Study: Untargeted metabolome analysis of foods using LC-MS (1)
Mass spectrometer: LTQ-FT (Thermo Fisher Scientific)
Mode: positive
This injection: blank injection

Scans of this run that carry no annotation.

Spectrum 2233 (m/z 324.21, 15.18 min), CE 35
269.20: 100; 268.14: 23; 213.10: 3; 307.23: 2; 288.90: 1

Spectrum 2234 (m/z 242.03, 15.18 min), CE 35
200.88: 100; 209.92: 19; 224.10: 12; 185.08: 7; 94.73: 2; 214.04: 2; 226.93: 2

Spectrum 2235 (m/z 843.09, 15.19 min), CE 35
672.73: 100

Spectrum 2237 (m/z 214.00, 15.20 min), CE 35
172.87: 100; 179.02: 13; 195.99: 11; 158.10: 6; 126.74: 2; 82.87: 1

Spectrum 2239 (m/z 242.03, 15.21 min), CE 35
200.83: 100; 72.99: 22; 224.13: 15; 222.99: 12; 149.05: 7

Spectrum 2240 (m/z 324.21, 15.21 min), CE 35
269.20: 100; 268.20: 14; 288.75: 3; 184.16: 1; 133.21: 1

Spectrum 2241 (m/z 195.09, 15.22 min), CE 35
138.00: 100; 133.09: 30; 177.11: 18; 88.98: 10; 153.94: 9; 139.24: 4; 106.93: 4; 151.09: 3

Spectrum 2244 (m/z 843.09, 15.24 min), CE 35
833.83: 100; 826.16: 5

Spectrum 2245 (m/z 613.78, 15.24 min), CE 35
554.31: 100

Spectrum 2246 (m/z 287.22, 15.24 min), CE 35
198.93: 100; 197.38: 55; 269.56: 33; 268.83: 32; 163.01: 27; 230.07: 15

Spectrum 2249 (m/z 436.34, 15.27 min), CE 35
390.98: 100; 408.90: 4; 391.61: 4; 377.04: 4; 399.91: 4; 278.86: 2

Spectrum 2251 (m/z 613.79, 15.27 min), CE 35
249.63: 100; 316.10: 89

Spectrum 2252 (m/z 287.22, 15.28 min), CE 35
164.21: 100; 269.28: 91; 227.06: 68; 198.95: 39; 216.44: 36; 260.64: 24; 245.87: 16

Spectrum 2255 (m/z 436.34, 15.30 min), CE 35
390.68: 100; 418.87: 58

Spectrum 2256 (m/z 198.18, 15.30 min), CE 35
121.06: 100; 80.86: 99; 78.96: 95; 179.82: 66; 128.11: 63; 106.99: 57; 97.08: 56; 114.01: 45; 82.97: 41; 156.98: 31; 154.03: 23; 92.92: 23; 69.13: 22; 100.03: 20; 110.42: 16; 72.25: 15; 111.15: 15; 86.08: 11; 66.80: 8

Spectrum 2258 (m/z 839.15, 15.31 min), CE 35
631.42: 100; 828.82: 66

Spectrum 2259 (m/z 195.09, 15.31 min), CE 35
137.98: 100; 132.87: 56; 153.91: 45; 88.94: 24; 134.94: 12; 150.98: 9; 174.50: 7; 109.94: 5; 179.00: 4; 138.87: 4

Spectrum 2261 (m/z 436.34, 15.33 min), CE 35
390.96: 100; 380.34: 20; 395.58: 11

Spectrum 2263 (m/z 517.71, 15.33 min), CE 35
301.93: 100

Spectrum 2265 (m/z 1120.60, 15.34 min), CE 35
465.08: 100

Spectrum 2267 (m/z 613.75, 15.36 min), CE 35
613.82: 100; 425.40: 67; 595.80: 67

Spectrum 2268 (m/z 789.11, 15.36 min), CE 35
301.38: 100; 634.58: 96; 752.06: 66

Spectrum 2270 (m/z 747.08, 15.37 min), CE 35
728.62: 100; 603.01: 95; 667.64: 84; 298.80: 64; 407.92: 46

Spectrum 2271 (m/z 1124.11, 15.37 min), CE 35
991.97: 100; 955.38: 47

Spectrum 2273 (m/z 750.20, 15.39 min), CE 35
708.43: 100

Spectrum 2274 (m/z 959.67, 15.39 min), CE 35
942.98: 100; 456.21: 54

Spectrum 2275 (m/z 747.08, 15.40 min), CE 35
700.83: 100; 728.79: 95; 726.70: 19

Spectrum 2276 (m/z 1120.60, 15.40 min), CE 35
990.24: 100; 1070.50: 60; 1100.53: 55; 1046.67: 34; 644.83: 20; 995.77: 16

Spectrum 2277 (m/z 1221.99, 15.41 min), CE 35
990.13: 100; 978.39: 48; 1090.24: 23; 1091.14: 16; 878.12: 10; 890.46: 9; 473.14: 8; 777.97: 6; 337.85: 6

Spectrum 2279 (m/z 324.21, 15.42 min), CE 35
268.16: 100; 212.15: 3

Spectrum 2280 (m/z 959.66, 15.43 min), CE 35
660.88: 100

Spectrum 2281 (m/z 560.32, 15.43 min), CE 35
469.01: 100

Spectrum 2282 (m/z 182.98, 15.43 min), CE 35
141.86: 100; 159.25: 2

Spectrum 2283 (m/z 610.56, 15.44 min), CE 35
564.64: 100; 601.83: 63

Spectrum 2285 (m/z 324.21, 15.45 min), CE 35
268.11: 100; 212.05: 3

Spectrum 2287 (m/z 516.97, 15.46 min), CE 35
458.81: 100; 239.90: 95; 499.34: 83; 262.97: 69; 425.05: 47; 280.14: 31

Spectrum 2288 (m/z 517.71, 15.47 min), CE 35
367.07: 100

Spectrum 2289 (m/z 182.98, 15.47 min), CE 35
141.92: 100; 159.74: 3; 165.16: 3

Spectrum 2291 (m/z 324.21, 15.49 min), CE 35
268.16: 100; 212.10: 4

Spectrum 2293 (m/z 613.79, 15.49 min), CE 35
572.24: 100; 506.70: 58; 595.12: 54; 595.84: 39
